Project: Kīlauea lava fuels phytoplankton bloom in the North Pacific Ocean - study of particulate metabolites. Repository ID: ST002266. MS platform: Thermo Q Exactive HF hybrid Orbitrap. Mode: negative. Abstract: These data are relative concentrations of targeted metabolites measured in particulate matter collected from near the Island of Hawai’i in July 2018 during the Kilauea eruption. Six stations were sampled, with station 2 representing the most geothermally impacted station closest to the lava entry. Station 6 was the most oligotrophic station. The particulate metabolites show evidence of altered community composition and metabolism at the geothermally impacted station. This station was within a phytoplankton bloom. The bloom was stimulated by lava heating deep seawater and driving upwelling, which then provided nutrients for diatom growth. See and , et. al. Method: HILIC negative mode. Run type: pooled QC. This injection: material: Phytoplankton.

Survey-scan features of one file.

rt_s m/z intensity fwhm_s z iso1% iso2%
5 101.0233 2.7e5 7 - - -
5 198.0226 2.7e5 8 - - -
5 115.0390 2.6e5 8 - - -
5 96.0080 2.5e5 6 - - -
5 99.0076 2.1e5 4 - - -
5 115.0026 1.6e5 10 - - -
5 227.0575 1.5e5 36 - - -
5 227.7630 1.4e5 7 - - -
5 114.0186 1.1e5 9 - - -
5 94.0287 1.0e5 7 - - -
5 94.9126 9.5e4 4 - - -
5 97.0283 7.9e4 4 - - -
5 126.0300 7.3e4 7 - - -
5 112.0029 7.0e4 6 - - -
5 141.0185 6.7e4 4 - - -
5 136.0145 6.4e4 3 - - -
5 94.9938 5.2e4 3 - - -
5 141.0547 5.2e4 4 - - -
7 69.0082 1.5e5 6 - - -
8 98.9547 1.7e5 16 - - -
8 88.0028 1.1e5 11 - - -
9 117.0183 2.2e5 27 - - -
9 172.0067 1.0e5 18 - - -
9 122.0237 9.0e4 9 - - -
9 138.9096 8.0e4 6 - - -
9 112.9845 6.7e4 6 - - -
10 292.8370 3.0e5 4 - - -
10 372.8090 2.7e5 3 - - -
10 112.9982 2.6e5 33 - - -
10 328.0167 2.4e5 6 - - -
10 165.0186 1.4e5 23 - - -
10 280.2649 1.1e5 82 - - -
10 117.0546 5.3e4 6 - - -
12 61.0268 1.6e5 11 - - -
12 244.0205 1.5e5 12 - - -
12 157.0114 8.4e4 12 - - -
13 60.8694 3.0e5 9 - - -
13 192.9109 2.0e5 24 - - -
13 167.8360 1.5e5 37 - - -
13 196.9030 1.5e5 16 - - -
13 185.0101 8.4e4 18 - - -
13 92.0494 2.6e5 41 - - -
13 169.8334 1.6e5 14 - - -
13 273.8835 1.4e5 9 - - -
14 132.8669 1.5e5 14 - - -
14 227.7572 1.2e5 15 - - -
15 311.1695 7.2e4 9 - - -
16 60.9570 1.6e5 15 - - -
16 176.8946 1.0e5 18 - - -
17 308.0485 1.7e5 15 - - -
17 136.8620 4.7e4 7 - - -
18 60.9747 1.2e5 11 - - -
18 237.8714 9.4e4 22 - - -
18 233.1546 7.9e4 10 - - -
19 84.0079 1.3e5 15 - - -
19 98.9655 9.6e4 13 - - -
19 173.9569 7.9e4 7 - - -
20 61.0101 9.4e4 11 - - -
20 100.0393 7.8e4 6 - - -
21 284.2680 3.0e5 132 - - -
21 224.0385 8.5e4 20 - - -
22 560.8762 8.7e4 6 - - -
22 348.8694 8.0e4 13 - - -
22 212.1330 5.8e4 8 - - -
23 473.2839 9.9e4 11 - - -
23 281.2488 5.5e4 7 - - -
24 61.0043 1.5e5 7 - - -
24 63.9996 7.6e4 11 - - -
24 208.0436 6.6e4 11 - - -
24 174.9542 5.6e4 10 - - -
26 246.0575 1.3e5 47 - - -
28 60.9781 1.1e5 8 - - -
28 235.1213 1.1e5 28 - - -
29 227.7495 1.2e5 7 - - -
29 206.0463 9.0e4 13 - - -
29 238.1087 8.2e4 16 - - -
29 265.1483 7.9e4 16 - - -
29 172.0067 7.0e4 13 - - -
29 118.9410 5.8e4 5 - - -
30 212.8725 1.1e5 30 - - -
30 134.8642 7.9e4 26 - - -
31 61.0359 1.5e5 25 - - -
31 60.9571 1.3e5 8 - - -
31 211.2816 1.1e5 25 - - -
31 157.0115 7.5e4 9 - - -
32 61.0020 2.1e5 9 - - -
32 61.0269 1.9e5 41 - - -
32 61.0092 1.1e5 41 - - -
32 256.0862 1.1e5 21 - - -
32 60.9738 9.8e4 28 - - -
33 210.9315 1.6e5 28 - - -
34 233.1545 9.3e4 22 - - -
34 238.8700 6.2e4 10 - - -
34 234.8722 6.2e4 9 - - -
35 227.7450 1.4e5 9 - - -
35 250.1451 1.1e5 27 - - -
35 268.0715 1.2e5 57 - - -
36 273.8836 9.1e4 21 - - -
37 60.9474 1.8e5 32 - - -
37 134.8645 8.3e4 8 - - -
38 60.8694 3.0e5 5 - - -
38 283.6293 1.1e5 88 - - -
39 292.8920 1.6e5 10 - - -
39 148.1123 1.3e5 20 - - -
39 60.9745 1.2e5 24 - - -
39 86.0236 8.7e4 18 - - -
39 224.0386 6.2e4 6 - - -
40 249.9703 2.8e5 100 - - -
41 165.0187 6.4e4 9 - - -
42 227.7407 1.2e5 18 - - -
43 60.8695 2.6e5 3 - - -
44 117.0183 1.1e5 24 - - -
45 137.0267 7.7e4 17 - - -
47 206.0464 1.1e5 9 - - -
47 240.8707 9.1e4 12 - - -
47 562.8744 7.3e4 9 - - -
48 235.1214 1.3e5 33 - - -
49 227.7364 1.3e5 15 - - -
49 63.9996 9.5e4 8 - - -
50 156.9433 7.7e4 31 - - -
51 366.0357 1.1e5 26 - - -
51 227.0575 7.6e4 9 - - -
51 156.0658 6.5e4 8 - - -
53 172.0067 6.8e4 8 - - -
53 134.8643 7.7e4 17 - - -
53 165.0186 6.4e4 6 - - -
54 325.1846 8.4e4 13 - - -
55 84.0079 8.1e4 33 - - -
56 60.9566 2.0e5 47 - - -
56 212.9374 9.2e4 23 - - -
58 117.0910 8.1e4 56 - - -
59 167.0535 6.9e4 10 - - -
60 237.8714 6.2e4 9 - - -
61 411.0903 1.1e5 72 - - -
61 313.9314 7.2e4 11 - - -
61 211.2818 6.6e4 13 - - -
62 348.8699 1.0e5 11 - - -
62 86.0236 9.1e4 14 - - -
62 157.0116 8.2e4 7 - - -
62 87.0076 6.7e4 15 - - -
66 61.0270 1.8e5 22 - - -
66 164.0347 1.0e5 80 - - -
66 137.0262 9.1e4 15 - - -
66 227.7320 8.5e4 9 - - -
67 194.9396 1.0e5 61 - - -
67 239.1130 5.6e4 20 - - -
68 72.9919 1.1e5 18 - - -
69 313.9315 6.2e4 17 - - -
69 196.0645 5.2e4 5 - - -
69 227.7282 8.3e4 6 - - -
71 246.0575 1.1e5 15 - - -
71 61.9980 9.8e4 8 - - -
71 165.0186 6.3e4 5 - - -
72 109.0396 1.6e5 7 - - -
72 60.9668 1.4e5 12 - - -
72 61.0358 1.4e5 35 - - -
72 61.0093 8.9e4 15 - - -
75 232.9247 2.7e5 97 - - -
76 89.0233 1.1e5 24 - - -
76 61.0169 9.7e4 9 - - -
77 366.0357 1.2e5 20 - - -
77 156.9434 8.1e4 23 - - -
78 137.0267 7.6e4 10 - - -
80 246.0575 1.1e5 11 - - -
84 148.1124 9.9e4 27 - - -
84 562.8752 9.5e4 25 - - -
84 250.1452 8.3e4 10 - - -
84 86.0236 7.4e4 14 - - -
84 96.0080 5.1e4 10 - - -
85 152.0346 6.4e4 10 - - -
85 239.1131 5.7e4 13 - - -
88 263.1326 1.7e5 4 - - -
88 317.1400 1.5e5 6 - - -
89 255.0465 2.0e5 4 - - -
89 249.1167 1.7e5 4 - - -
89 265.1482 1.3e5 13 - - -
89 310.9025 1.2e5 97 - - -
89 473.2832 1.1e5 90 - - -
89 117.0183 1.0e5 14 - - -
89 61.0088 1.0e5 6 - - -
89 238.1088 6.7e4 19 - - -
90 247.1012 1.9e5 4 - - -
90 61.0359 1.5e5 8 - - -
90 325.1850 1.2e5 40 - - -
91 251.0959 2.5e5 4 - - -
91 141.0006 2.1e5 36 - - -
91 222.9695 7.2e4 8 - - -
92 61.0019 2.5e5 8 - - -
92 109.0396 2.2e5 7 - - -
92 320.9441 1.7e5 4 - - -
92 91.0290 1.4e5 11 - - -
92 165.0401 1.0e5 6 - - -
93 239.1293 1.8e5 6 - - -
93 268.0714 1.0e5 13 - - -
93 196.9033 8.4e4 30 - - -
93 371.0776 5.9e4 4 - - -
94 305.0825 1.1e5 7 - - -
94 233.1544 7.3e4 11 - - -
95 333.2075 2.4e5 8 - - -
95 371.1650 1.9e5 5 - - -
95 277.1811 1.7e5 6 - - -
95 227.7242 1.4e5 34 - - -
95 236.1057 9.1e4 5 - - -
95 347.2000 6.6e4 4 - - -
96 227.2014 1.6e5 21 - - -
96 115.0391 9.9e4 22 - - -
96 60.9791 9.0e4 10 - - -
96 211.2817 8.4e4 28 - - -
96 212.0173 8.0e4 6 - - -
96 136.8908 6.5e4 25 - - -
97 229.1442 8.0e4 8 - - -
98 269.2125 1.4e5 8 - - -
98 60.9739 1.2e5 37 - - -
98 241.1809 1.2e5 4 - - -
98 249.1498 9.1e4 7 - - -
98 348.8699 9.0e4 16 - - -
98 61.0050 8.7e4 15 - - -
98 313.2391 6.0e4 7 - - -
99 185.1542 1.9e5 5 - - -
99 253.1811 1.7e5 4 - - -
99 401.0883 1.7e5 5 - - -
99 61.0037 1.3e5 12 - - -
99 250.1452 1.1e5 8 - - -
99 212.8726 6.9e4 17 - - -
100 311.1868 2.1e5 5 - - -
100 162.9817 2.0e5 5 - - -
100 560.8766 1.8e5 12 - - -
100 61.0096 1.1e5 41 - - -
100 283.1919 8.8e4 6 - - -
101 186.1543 2.7e5 5 - - -
101 209.1544 1.3e5 5 - - -
101 117.0183 1.1e5 11 - - -
101 253.1449 1.8e5 6 - - -
102 285.2077 1.3e5 10 - - -
102 212.9377 8.5e4 7 - - -
102 109.9410 6.0e4 6 - - -
103 61.0268 1.8e5 33 - - -
103 137.0267 7.6e4 19 - - -
104 173.1177 1.9e5 6 - - -
104 132.8669 1.2e5 12 - - -
105 165.0402 1.4e5 6 - - -
105 213.1494 9.3e4 8 - - -
105 134.8643 9.0e4 12 - - -
105 155.1068 6.8e4 7 - - -
106 329.2339 2.7e5 9 - - -
106 123.9011 2.4e5 45 - - -
107 96.9686 7.9e4 25 - - -
108 84.0079 8.6e4 48 - - -
108 250.1452 7.5e4 8 - - -
109 89.0417 2.3e5 5 - - -
109 305.0824 1.1e5 9 - - -
110 107.0352 2.1e5 4 - - -
110 479.7914 1.6e5 6 - - -
110 215.1653 1.2e5 4 - - -
110 206.0464 8.9e4 36 - - -
110 212.9375 7.0e4 10 - - -
111 171.8309 5.9e4 10 - - -
112 60.9668 1.5e5 13 - - -
112 276.9109 1.4e5 7 - - -
112 183.1023 8.8e4 10 - - -
112 134.8643 5.4e4 9 - - -
114 185.1177 7.8e4 12 - - -
114 238.1086 7.6e4 23 - - -
116 227.7198 1.3e5 35 - - -
117 160.9108 1.8e5 7 - - -
117 280.2650 8.8e4 32 - - -
117 222.7910 7.6e4 4 - - -
117 158.9111 1.8e5 7 - - -
117 176.8429 1.0e5 7 - - -
117 163.0758 8.7e4 5 - - -
117 165.0187 8.0e4 12 - - -
118 185.0273 1.8e5 6 - - -
118 201.1492 1.1e5 4 - - -
118 117.0910 8.0e4 10 - - -
118 117.0183 7.9e4 11 - - -
119 338.9099 6.4e4 7 - - -
120 171.1020 2.7e5 13 - - -
120 213.9637 1.1e5 4 - - -
120 311.1695 9.2e4 24 - - -
120 61.0047 8.6e4 9 - - -
120 112.9982 8.6e4 39 - - -
120 167.0535 7.8e4 12 - - -
121 145.0862 2.1e5 4 - - -
121 233.1544 6.3e4 7 - - -
121 239.1130 6.0e4 14 - - -
122 268.0716 9.1e4 24 - - -
122 60.9741 7.9e4 5 - - -
123 226.1084 8.1e4 14 - - -
124 229.1559 5.3e4 5 - - -
125 98.0236 1.0e5 17 - - -
125 136.8908 7.4e4 28 - - -
126 61.0271 1.8e5 28 - - -
126 61.0368 8.0e4 4 - - -
126 325.1847 7.8e4 6 - - -
127 154.0866 1.8e5 12 - - -
128 235.9537 1.5e5 29 - - -
128 187.1335 1.4e5 4 - - -
128 228.1604 1.0e5 5 - - -
128 348.8698 9.3e4 15 - - -
129 137.0235 1.4e5 5 - - -
129 246.0576 1.0e5 43 - - -
129 132.8669 8.6e4 20 - - -
129 222.9698 8.3e4 10 - - -
130 180.0330 3.1e5 4 - - -
130 129.0547 1.0e5 7 - - -
131 61.0359 1.5e5 49 - - -
131 227.7154 1.3e5 32 - - -
131 156.9433 8.5e4 12 - - -
132 138.0188 1.7e5 10 - - -
132 183.1022 1.1e5 7 - - -
133 107.0352 2.0e5 7 - - -
133 171.0115 2.0e5 4 - - -
133 336.3279 1.9e5 10 - - -
133 283.6294 9.4e4 80 - - -
133 171.8308 4.9e4 7 - - -
134 163.0757 1.1e5 8 - - -
134 61.0046 1.0e5 11 - - -
134 280.2649 7.7e4 10 - - -
134 87.0076 6.9e4 9 - - -
136 169.0080 3.0e5 5 - - -
136 157.0863 1.5e5 7 - - -
136 143.0704 1.2e5 4 - - -
136 61.0099 1.2e5 18 - - -
136 115.0390 6.1e4 7 - - -
137 226.1085 1.5e5 7 - - -
138 240.8707 1.1e5 18 - - -
138 132.9834 1.0e5 19 - - -
139 170.0816 8.6e4 6 - - -
139 124.9904 8.4e4 23 - - -
139 313.9317 7.4e4 8 - - -
140 90.9702 2.4e5 21 - - -
140 76.9902 1.1e5 33 - - -
140 98.0236 8.4e4 11 - - -
141 239.1067 5.7e4 16 - - -
143 212.9374 9.3e4 38 - - -
143 84.0079 8.8e4 35 - - -
143 206.0463 8.3e4 8 - - -
143 96.9686 8.0e4 19 - - -
144 268.0714 1.6e5 26 - - -
144 233.1543 8.9e4 9 - - -
145 256.0862 1.5e5 13 - - -
145 88.0029 5.6e4 10 - - -
147 60.9739 1.3e5 24 - - -
147 243.1601 7.7e4 8 - - -
149 61.0268 1.7e5 16 - - -
149 140.9647 6.8e4 4 - - -
149 117.0397 5.3e4 6 - - -
150 357.0621 1.1e5 15 - - -
150 325.1845 6.3e4 7 - - -
152 280.2649 8.7e4 19 - - -
153 117.0910 7.4e4 31 - - -
154 186.1130 1.4e5 10 - - -
154 60.9667 1.4e5 13 - - -
154 61.0359 1.5e5 23 - - -
154 227.7180 1.2e5 8 - - -
154 156.9433 1.1e5 29 - - -
154 206.0464 9.2e4 40 - - -
154 233.1544 7.5e4 7 - - -
154 196.9029 7.3e4 14 - - -
154 211.2816 6.1e4 6 - - -
155 148.1124 6.8e4 7 - - -
155 129.0912 5.1e4 7 - - -
156 61.0269 1.7e5 17 - - -
156 239.1130 7.7e4 24 - - -
159 61.0024 3.1e5 12 - - -
160 98.0236 8.6e4 7 - - -
162 311.1690 8.5e4 20 - - -
162 60.9735 8.5e4 11 - - -
162 118.9258 7.9e4 24 - - -
163 194.9396 1.1e5 45 - - -
164 109.0397 2.8e5 7 - - -
164 325.1846 7.8e4 20 - - -
165 60.8694 3.0e5 10 - - -
166 137.0266 7.9e4 18 - - -
166 129.0911 7.7e4 15 - - -
166 169.8336 6.9e4 8 - - -
166 134.8645 5.0e4 6 - - -
167 115.0390 8.6e4 8 - - -
167 96.9686 6.8e4 9 - - -
168 212.1321 5.4e4 12 - - -
168 95.0239 5.3e4 7 - - -
168 167.8360 8.1e4 9 - - -
168 148.1124 6.6e4 9 - - -
171 239.1130 6.8e4 12 - - -
172 281.2488 8.0e4 22 - - -
173 238.1087 7.1e4 19 - - -
174 154.9979 5.6e4 6 - - -
175 112.9982 8.3e4 22 - - -
176 126.9862 8.4e4 8 - - -
177 199.1699 1.2e5 33 - - -
177 125.0346 8.8e4 17 - - -
180 61.0089 9.7e4 12 - - -
180 98.9548 8.9e4 9 - - -
181 233.1543 5.9e4 7 - - -
182 227.7145 1.3e5 20 - - -
183 152.0344 6.9e4 10 - - -
183 280.2649 1.1e5 66 - - -
183 209.0453 8.3e4 12 - - -
183 212.8725 7.7e4 13 - - -
183 212.9375 7.4e4 12 - - -
